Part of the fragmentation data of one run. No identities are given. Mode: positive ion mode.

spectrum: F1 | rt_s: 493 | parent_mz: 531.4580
# mz	RA
60.0046	11.0
115.9214	4.4
132.9795	6.9
133.1011	7.5
151.1444	5.7
153.0892	5.3
158.9609	6.0
161.0991	6.3
168.1353	7.4
226.9482	5.9
233.1249	5.7
249.1457	5.6
261.0840	4.7
261.1487	26.4
262.1506	11.0
265.1677	4.5
273.1465	6.0
274.8490	5.7
275.1598	100.0
276.1662	29.1
276.7942	6.2
277.1699	12.0
278.1622	6.5
279.1508	5.9
323.1620	6.0
336.1263	5.6
338.3136	5.7
427.3793	5.3
461.3561	6.6
466.3606	5.9
472.3942	4.8
485.3484	6.8
491.3467	5.6
523.3956	4.7
529.3362	5.3
529.4136	9.8

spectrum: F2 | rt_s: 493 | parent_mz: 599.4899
# mz	RA
123.1165	9.2
134.1009	8.3
147.0844	7.9
151.1102	7.8
158.9659	8.6
167.1158	8.6
172.9289	7.6
173.1774	7.6
183.1087	9.2
185.1372	10.2
190.0589	7.4
195.1030	12.4
204.2203	8.4
257.1927	7.9
259.1714	8.9
261.2415	7.4
269.2797	10.1
315.1599	10.9
315.8541	7.9
317.1723	100.0
318.0739	8.6
318.1760	42.2
318.2299	9.4
319.1900	12.5
341.1716	17.8
344.1899	8.4
347.2168	13.4
361.2004	11.6
411.3881	7.6
468.3446	7.9
573.4175	10.2
574.4056	7.9
579.0522	7.6
596.4003	23.4
596.9191	16.3
597.4280	15.7

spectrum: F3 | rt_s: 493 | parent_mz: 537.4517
# mz	RA
97.0648	14.3
100.9667	17.3
109.0697	22.9
129.0126	17.7
129.9857	20.3
142.9918	13.4
146.9542	16.4
148.0604	21.6
158.9634	17.3
184.8910	21.6
204.0640	18.2
226.9482	14.3
265.9662	37.7
277.1648	13.4
279.1533	17.7
284.1300	16.4
288.8323	14.7
320.0914	16.4
332.1497	13.0
337.1040	17.3
371.2006	19.9
403.2293	13.9
404.9802	20.3
468.3747	13.0
469.3594	17.7
471.3100	21.6
471.3585	17.3
473.3845	16.4
481.5708	15.1
487.7433	14.3
489.2201	16.0
499.4329	21.2
534.4041	18.2
535.3976	100.0
535.4911	19.0
535.8797	14.7

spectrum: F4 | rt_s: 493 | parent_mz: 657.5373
# mz	RA
119.0879	12.2
136.0468	13.6
184.8901	12.4
202.2331	13.6
211.0920	11.4
212.0982	12.9
213.1101	13.4
233.0802	15.1
235.1330	12.2
261.1805	11.4
263.0864	13.4
301.1339	14.1
317.1895	11.9
318.2015	12.4
329.1304	13.4
340.1815	11.7
343.1699	11.9
347.2163	29.8
399.2122	24.8
400.2165	18.4
401.2303	100.0
402.2355	38.5
403.2379	20.4
405.2248	11.7
405.2595	33.7
467.2693	15.4
469.3576	16.1
470.3766	13.2
535.3137	12.2
593.4771	11.7
604.7839	11.9
609.7430	11.9
654.4385	14.6
654.9602	11.7
655.4584	16.4
655.4773	28.3

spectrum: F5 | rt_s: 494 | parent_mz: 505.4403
# mz	RA
123.0789	37.4
149.1366	62.6
184.8873	51.8
185.8854	51.8
217.1174	66.2
223.1181	54.2
231.0588	34.9
233.1174	55.4
235.1286	100.0
248.1705	47.0
249.1489	92.8
250.1637	48.2
252.8854	43.4
256.7644	43.4
261.1901	50.6
267.1531	41.0
283.1057	43.4
317.2056	36.2
345.2358	28.9
348.8105	31.3
353.3449	57.8
379.3130	37.4
386.9652	63.9
393.3281	38.5
400.1844	49.4
417.2044	33.7
445.2726	39.7
459.3382	53.0
469.2746	61.5
487.3482	51.8
494.8970	33.7
497.1513	33.7
502.3987	66.2
503.3682	68.7
503.4360	50.6
505.4473	49.4

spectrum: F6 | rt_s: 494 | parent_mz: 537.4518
# mz	RA
93.0574	8.9
121.0972	7.5
124.0495	7.0
130.0062	7.5
133.0599	7.7
149.0591	10.8
184.8912	12.0
197.0747	7.7
200.9487	7.9
209.0915	7.0
211.8582	6.8
248.8417	7.7
265.9619	7.2
266.9682	7.5
267.1550	6.8
279.1539	6.8
292.1847	7.4
299.3079	7.0
300.0135	7.5
302.9380	7.0
313.1532	9.9
314.8198	7.4
318.8088	8.1
338.3652	7.7
351.4341	6.8
363.8018	6.6
369.1923	7.4
370.2361	9.3
391.3238	7.4
424.6504	7.2
438.3265	7.4
471.3778	8.3
495.3888	7.7
535.2959	7.5
535.3373	9.1
535.3964	100.0

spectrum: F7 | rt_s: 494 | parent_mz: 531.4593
# mz	RA
87.8739	6.2
98.8738	6.5
101.1168	7.2
111.1187	7.5
116.1315	6.2
117.0655	6.0
119.0902	6.3
123.0813	8.0
156.0711	5.3
172.9657	8.4
184.8912	6.2
226.9548	6.3
241.7781	6.3
241.9575	5.4
249.1649	10.1
259.1376	5.1
261.1500	5.0
263.1577	6.8
273.0621	7.1
275.1627	100.0
276.1643	35.1
277.1718	6.0
304.7195	6.8
319.1284	6.6
335.2231	5.1
358.1536	6.2
367.3263	5.6
379.3250	5.1
410.2560	8.0
471.3408	5.4
476.9264	5.9
515.4470	5.0
524.2609	5.7
529.3777	5.9
529.4448	11.1

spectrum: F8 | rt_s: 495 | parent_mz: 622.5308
# mz	RA
101.0548	22.1
121.1125	28.4
127.0367	23.1
158.0323	28.4
158.9736	22.6
161.1220	28.9
167.1031	24.2
195.1421	23.1
207.0607	27.9
213.0988	28.4
217.0678	24.7
223.1005	23.7
249.1155	26.3
274.1706	23.7
303.1560	24.7
309.1824	25.3
310.1762	29.5
313.2684	23.7
330.1526	24.2
334.1764	28.9
335.1808	100.0
336.1682	22.6
336.1959	38.9
340.3601	22.6
343.1960	23.1
350.2199	24.2
376.3256	33.1
409.1492	37.4
511.1086	24.2
549.4248	26.8
607.4429	22.1
619.4551	72.1
619.5543	22.1
620.2375	22.1
620.4548	86.8
621.0203	22.1

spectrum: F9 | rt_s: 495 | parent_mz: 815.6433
# mz	RA
57.9673	17.5
132.9819	17.1
207.1008	20.0
226.9548	30.2
261.1133	19.3
291.1489	18.9
304.9695	18.2
307.1508	19.6
355.1906	18.5
365.1306	22.9
407.0237	17.1
417.3312	17.5
485.2921	21.1
493.2887	17.5
499.3890	18.2
519.3726	17.8
533.2614	22.2
547.4019	38.2
554.3533	18.2
562.4166	21.5
573.4182	43.6
574.4043	35.3
647.4558	29.5
679.4592	19.3
727.0680	18.2
780.0701	18.2
788.8644	17.5
793.1820	18.9
800.7662	22.9
803.8134	20.4
811.5628	24.0
812.5892	49.8
813.2944	25.8
813.5509	100.0
813.9284	18.5

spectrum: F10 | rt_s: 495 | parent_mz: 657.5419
# mz	RA
127.0776	16.8
211.0917	22.2
247.1250	17.5
279.1750	17.5
317.1660	19.5
347.3195	15.8
357.2525	16.8
371.7874	15.8
377.2184	18.5
378.3380	15.8
382.2236	17.2
385.7657	16.5
393.3128	15.8
400.2246	26.9
401.2286	100.0
402.2573	18.5
404.2487	25.9
405.2169	22.9
405.2969	16.2
411.3669	28.0
417.2273	27.3
469.3706	18.9
470.3832	15.8
471.3551	17.2
481.2877	18.2
519.8220	19.2
549.2803	18.5
582.4025	20.2
584.3909	15.8
626.4274	16.2
637.2000	19.2
643.4092	15.8
654.4647	17.2
654.5234	18.5
655.4537	50.5
655.4941	24.9

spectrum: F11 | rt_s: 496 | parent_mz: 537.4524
# mz	RA
124.1004	13.9
129.9858	20.7
149.0907	12.8
155.0319	11.6
155.1062	13.6
158.9581	12.8
169.0082	14.2
179.1502	12.8
187.1532	11.1
189.7876	11.1
219.9338	11.4
230.9231	11.6
261.1069	22.7
267.1664	11.9
273.8053	11.9
277.0460	13.4
355.2993	11.4
369.2007	29.5
370.2115	12.2
377.7775	14.2
409.0969	19.6
412.4178	11.1
413.2652	11.4
415.8697	11.4
424.3186	11.1
426.2993	12.5
447.3443	12.8
471.3698	15.6
497.3737	13.1
506.8020	10.5
520.5250	12.2
522.5049	12.5
532.7364	12.2
535.3970	100.0
535.4495	16.5

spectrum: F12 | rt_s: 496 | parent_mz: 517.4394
# mz	RA
87.1076	6.8
108.8602	6.8
110.0230	6.9
116.0201	6.6
119.1466	6.6
124.0849	6.0
124.9614	8.0
143.0229	6.8
155.0864	7.1
157.1013	7.4
160.0435	7.2
177.0457	6.0
226.2122	5.1
233.1140	100.0
234.1153	19.2
235.1272	6.3
244.1276	4.9
247.2883	6.8
249.0959	6.0
261.1454	29.3
263.1835	7.1
283.1429	6.8
287.0578	5.4
307.2658	4.9
335.1831	7.5
363.1722	6.3
378.9843	5.4
386.8523	6.1
389.3124	6.9
449.3316	6.9
461.3013	8.9
477.3280	6.3
478.3041	5.4
500.3850	5.5
515.3147	5.1
515.3671	18.1

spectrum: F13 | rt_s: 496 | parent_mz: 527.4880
# mz	RA
91.8950	52.9
107.0832	41.4
119.0815	44.8
131.0786	39.1
134.9521	66.7
139.0813	54.0
143.1014	52.9
157.1037	35.6
161.1296	43.7
179.0464	54.0
184.8858	47.1
185.1293	47.1
189.0432	48.3
189.1635	51.7
217.0854	34.5
221.9585	44.8
243.1375	41.4
247.1288	42.5
247.1663	37.9
248.7758	34.5
255.2153	51.7
257.2174	50.6
260.1791	37.9
271.1367	44.8
273.1525	100.0
275.1614	86.2
283.1027	56.3
283.2399	37.9
324.0889	39.1
329.4015	43.7
332.2117	43.7
411.2838	42.5
423.9214	50.6
432.3106	48.3
503.0486	35.6
525.4182	59.8

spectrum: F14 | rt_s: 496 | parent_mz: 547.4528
# mz	RA
67.0764	43.5
135.1185	40.9
139.0344	31.3
151.8764	41.7
177.1251	34.8
200.1546	42.6
205.2107	34.8
209.1232	31.3
211.1237	38.2
236.1162	36.5
239.0956	32.2
261.1454	44.3
262.1490	40.0
279.1617	40.9
289.1505	40.9
290.1759	29.6
303.1838	30.4
356.1357	37.4
362.2674	33.9
378.2337	29.6
421.3704	39.1
441.9644	31.3
459.9442	33.9
477.3435	33.0
480.6511	43.5
481.3794	36.5
483.2398	33.9
490.0699	34.8
505.3883	30.4
531.3879	33.9
532.0894	35.7
542.7612	32.2
544.3939	30.4
545.3907	80.8
545.4057	100.0
545.8696	32.2

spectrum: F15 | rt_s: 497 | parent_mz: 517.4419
# mz	RA
61.9237	2.3
99.1147	2.6
105.0074	3.3
105.0719	2.7
115.0197	3.0
120.0883	2.3
125.1326	2.4
133.1021	5.8
135.8266	2.6
147.1134	2.8
147.1327	2.7
164.1498	2.9
175.0352	2.8
191.7732	2.3
200.2135	2.4
207.0377	2.5
219.0939	2.6
233.1148	100.0
234.1169	18.5
235.1319	15.9
251.1229	2.7
259.1279	3.5
261.1506	4.7
263.0285	2.5
281.1219	2.7
335.1938	2.4
337.1370	2.5
363.1703	3.1
366.1570	2.3
377.3058	2.4
379.9485	2.9
390.7651	2.5
501.5017	2.8
515.3521	3.0

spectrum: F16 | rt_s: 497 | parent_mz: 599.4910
# mz	RA
93.0729	9.2
99.0458	6.5
107.0831	6.8
108.0710	7.1
119.0879	6.4
123.1200	7.8
129.0172	7.1
136.0121	6.4
142.9324	7.1
149.9562	6.4
158.9634	11.7
168.1045	6.1
206.9061	8.1
261.1548	7.7
284.2579	6.4
296.1920	7.8
297.1374	7.1
315.1568	17.8
317.1732	100.0
318.1752	20.3
319.1847	16.4
320.1872	6.1
341.1176	6.1
341.1910	8.3
343.1911	7.0
345.1991	25.9
346.2065	14.1
347.2155	13.4
381.0269	6.4
409.3339	7.1
501.4037	6.8
524.4609	10.5
573.3960	8.7
591.7589	6.5
596.4623	10.4
597.4193	12.2

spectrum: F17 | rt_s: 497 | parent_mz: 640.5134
# mz	RA
52.9093	29.4
97.0727	24.5
209.0816	29.9
209.1041	26.5
210.0797	24.0
211.0912	23.5
211.1019	24.0
221.8783	29.4
273.1539	28.9
311.9225	25.0
359.2319	23.0
361.2066	33.3
395.3636	23.0
402.2357	27.4
411.4327	26.5
443.8850	26.0
484.3066	25.0
531.9973	25.5
537.4025	100.0
549.3638	23.5
571.7924	26.5
575.3514	24.0
575.4153	41.2
580.8674	28.4
600.5176	23.5
608.4182	24.5
622.6612	24.5
624.5283	23.0
637.1844	25.5
637.4501	66.2
637.5195	55.9
637.9721	50.5
638.4464	59.3
638.5354	30.9
638.8721	23.5
638.9459	53.4

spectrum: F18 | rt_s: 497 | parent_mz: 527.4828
# mz	RA
129.9835	57.0
161.1295	47.7
189.0512	38.4
226.9573	34.9
241.1353	48.8
245.1071	47.7
271.1299	91.8
273.1375	38.4
287.1249	60.5
287.2834	38.4
301.1544	58.1
319.1815	40.7
325.3428	48.8
331.1250	55.8
336.1665	46.5
339.2434	40.7
384.2203	58.1
395.0417	41.9
400.9845	53.5
407.3569	41.9
432.2483	45.4
437.1031	36.1
449.0489	37.2
454.9507	36.1
456.3132	46.5
457.3417	48.8
458.3544	37.2
459.3299	36.1
479.8706	33.7
491.3337	33.7
513.2774	37.2
524.0146	33.7
524.2924	36.1
525.3174	34.9
525.4230	100.0
527.4863	75.6

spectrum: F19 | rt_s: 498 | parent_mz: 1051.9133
# mz	RA
158.9645	2.1
181.0832	2.0
226.9497	2.6
239.1630	2.1
265.9585	2.1
471.3380	2.7
517.3760	2.2
535.3990	5.1
536.4017	3.2
537.3943	100.0
538.3978	38.7
539.3979	12.3
561.4045	2.5
652.2965	2.5
700.4681	2.4
805.5389	2.8
1048.7509	3.1
1049.1848	2.0
1049.7084	3.1

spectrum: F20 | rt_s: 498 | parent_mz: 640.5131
# mz	RA
209.0996	2.4
233.1391	1.2
243.9659	1.4
245.1315	1.2
263.1934	1.3
267.0433	1.3
283.2846	1.6
327.2324	1.3
345.2494	1.6
347.8767	1.6
363.9554	1.3
369.2727	1.2
383.2596	1.4
402.2735	1.2
435.2817	1.5
496.8464	1.3
508.7745	1.4
518.5774	1.5
537.4409	2.6
557.4606	1.2
560.6155	1.3
573.4601	1.5
578.4882	1.2
596.6072	1.3
604.4532	1.3
615.4842	1.3
631.5229	1.4
637.2337	1.3
637.5107	6.6
637.5933	2.1
638.5070	4.2
640.5091	100.0

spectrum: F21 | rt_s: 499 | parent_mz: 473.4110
# mz	RA
89.9679	6.2
179.0827	9.5
192.1230	6.9
193.0530	8.8
205.0088	9.3
226.9769	6.9
269.0978	5.0
285.8408	11.4
292.2408	12.6
338.3584	6.7
357.1811	7.4
359.8998	6.9
385.0464	6.9
385.0737	8.6
417.4005	7.1
422.6744	8.8
432.3831	7.4
438.1617	7.1
447.5189	4.5
450.3081	9.7
468.3785	5.5
470.3604	5.5
471.3341	7.6
471.3871	7.8
471.3948	21.9
471.7675	7.1
473.4094	100.0

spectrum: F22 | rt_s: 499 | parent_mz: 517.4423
# mz	RA
94.0845	6.0
105.0049	3.8
117.0341	3.8
131.1007	4.4
135.0371	4.4
139.0763	4.4
143.0299	4.4
144.0329	4.7
151.1326	4.1
159.1362	6.6
193.1414	4.3
206.1893	6.4
208.9627	3.8
217.1337	5.1
220.0410	4.6
232.1048	4.1
233.1379	100.0
234.1422	12.4
235.1536	44.3
236.1609	9.7
237.1582	4.0
241.2921	5.1
252.1491	4.7
263.9586	4.0
327.2072	4.0
352.7525	4.1
363.2160	4.6
385.8781	5.6
391.7875	4.8
407.2727	4.6
451.3764	5.2
477.0257	4.4
499.3229	4.5
501.4136	5.6
515.4160	4.5
517.4360	29.2

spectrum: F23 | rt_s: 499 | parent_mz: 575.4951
# mz	RA
123.0538	13.2
131.1052	5.8
165.0796	6.5
168.9590	5.5
214.1633	6.9
220.1561	6.9
229.1663	5.4
240.9783	9.4
259.1899	9.9
262.1298	6.9
270.2310	5.4
272.3371	8.2
283.2076	7.3
289.1689	7.1
293.1979	6.3
305.2047	8.3
317.2043	15.3
318.2097	9.1
318.2582	5.8
319.2193	97.9
320.2221	27.4
321.2278	9.4
323.7200	6.7
328.1539	5.8
374.8405	5.5
405.2609	6.7
459.3884	6.2
501.4002	5.6
505.4427	6.6
515.4840	6.9
524.1599	5.9
545.3893	6.5
561.3755	6.5
572.4535	7.9
573.4687	18.0
575.4866	100.0

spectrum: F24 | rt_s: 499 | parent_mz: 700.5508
# mz	RA
114.9161	17.5
158.9828	34.4
173.0751	17.2
175.1315	26.4
226.9776	19.0
249.1958	18.1
250.2749	19.9
262.2784	100.0
263.2848	19.9
267.1531	22.1
280.2835	31.0
313.2757	18.1
320.1789	18.4
321.1902	21.5
338.1829	16.9
361.2755	26.4
373.2635	18.4
401.2735	24.2
415.2459	28.8
416.2468	21.2
417.2621	65.3
418.2607	18.7
419.2701	47.2
420.2807	18.4
420.3635	20.3
443.3102	19.6
445.3001	28.5
457.3626	21.8
507.8599	17.5
528.3720	19.9
636.4650	16.9
661.5443	18.7
697.5945	36.5
698.5399	20.9
698.5788	23.0
700.5447	92.6

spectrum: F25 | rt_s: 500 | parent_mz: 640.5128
# mz	RA
111.0963	0.7
147.0945	0.6
212.1312	0.7
234.1059	0.8
333.1989	0.6
333.2243	0.9
385.2445	0.9
385.2718	2.6
386.2724	0.9
537.4550	0.7
538.0721	0.7
600.5732	0.7
617.3956	0.7
633.0086	0.8
636.0082	0.6
637.0038	0.7
637.4506	1.1
637.5143	2.6
637.6323	0.8
637.7533	0.8
638.0101	0.8
638.5188	1.6
638.5718	0.8
638.7468	0.6
638.9874	0.8
640.5095	100.0

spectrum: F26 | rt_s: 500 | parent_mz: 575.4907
# mz	RA
64.9102	5.2
96.0955	5.5
123.0539	5.7
123.1223	4.9
147.0896	4.9
161.1532	5.1
185.0936	5.3
216.8464	7.5
223.1258	8.3
223.8482	5.5
240.9803	10.2
242.9934	4.8
247.8762	4.9
259.1833	5.8
273.1708	4.7
283.1811	4.8
289.1809	6.6
301.2089	6.0
305.2084	8.7
317.1703	5.4
317.2090	9.5
318.2214	5.8
318.2479	4.8
319.2210	100.0
320.2268	13.5
321.2206	5.3
322.3586	5.4
327.1931	4.9
331.2777	6.0
342.2216	6.1
486.3882	5.1
505.4164	8.7
513.4755	5.2
532.5050	5.0
573.4737	17.1
575.4824	58.3

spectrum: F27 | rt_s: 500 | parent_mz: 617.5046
# mz	RA
149.0813	3.6
161.1230	3.9
180.1196	3.2
189.1003	3.3
201.2169	3.3
240.9829	9.7
242.9797	6.1
243.1617	4.2
261.1750	4.6
264.0428	3.2
271.1906	3.1
287.0831	3.1
294.9705	3.6
303.1952	3.8
315.1936	9.5
316.2055	3.5
331.1820	7.5
333.1998	45.8
334.2084	17.6
335.2168	3.2
337.1563	3.4
350.3033	3.4
361.2341	8.8
363.2543	9.0
409.1856	3.5
423.4110	3.6
530.4282	3.7
531.0558	3.9
545.4363	4.4
573.4598	3.5
577.3831	5.3
578.3959	6.3
579.3830	5.4
615.4738	8.5
615.5071	5.9
617.5003	100.0

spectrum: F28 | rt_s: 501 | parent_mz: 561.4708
# mz	RA
102.8661	11.9
121.1137	10.1
147.1258	10.6
150.1101	9.6
151.1254	10.9
175.1633	14.6
193.1057	11.4
197.1726	9.6
226.9742	12.1
248.1925	10.9
249.1281	12.6
250.1418	9.6
261.1747	11.6
267.2256	12.4
277.1697	10.4
277.2292	9.3
291.1780	11.4
305.1667	12.4
305.2032	100.0
306.2152	19.4
309.2552	10.6
344.2442	11.1
387.4034	9.3
413.2994	9.6
417.3359	9.3
446.4178	9.6
447.2375	9.3
458.3750	10.9
489.3927	9.6
494.4384	13.6
495.4604	11.1
543.4596	11.1
558.5369	12.1
559.4465	18.2
559.4667	39.9
561.4656	53.8

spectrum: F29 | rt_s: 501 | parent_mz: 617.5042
# mz	RA
71.0019	14.1
84.9699	13.4
97.1003	11.3
131.0856	10.8
134.0390	11.3
151.0177	11.8
164.9536	11.5
206.9951	10.8
209.1291	12.5
240.9628	12.0
243.1330	19.5
259.1544	11.3
261.1404	14.1
261.1810	11.8
262.1138	12.0
265.9654	11.3
317.1689	13.9
331.1449	42.8
331.1943	12.5
332.0068	11.8
332.1576	13.6
333.1669	100.0
335.1788	12.0
361.2023	55.0
364.2157	10.8
367.3304	12.0
376.9009	11.3
409.1555	14.1
441.2543	11.1
484.4080	14.8
527.4116	13.6
571.4426	12.7
576.9121	11.1
614.4617	12.0
615.3548	16.0
615.4232	47.3

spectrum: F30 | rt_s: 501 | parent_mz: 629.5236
# mz	RA
108.0422	31.9
117.0914	35.6
157.1039	38.6
191.1022	28.2
214.1530	65.6
223.0918	28.8
226.9600	39.9
232.2002	28.2
244.1806	29.4
261.1135	28.2
271.1074	30.7
289.1811	34.3
289.2321	28.8
298.8404	31.9
317.1765	28.2
319.2210	39.2
320.2059	29.4
346.2056	44.8
347.2146	42.3
348.2209	28.2
373.2036	47.2
375.2184	42.3
377.2357	42.3
388.2853	33.1
527.4488	31.9
552.3798	28.2
559.3137	33.7
559.3685	44.1
561.4016	30.0
562.4134	28.8
563.4481	33.1
564.4489	39.9
608.7460	34.3
626.4309	38.0
626.9326	57.6
627.4532	100.0

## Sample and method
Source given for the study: LapTop
MS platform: maXis
Study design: 47 runs from 96-well plate positions, measured on a maXis instrument.
Project: LapTop v2
Accession: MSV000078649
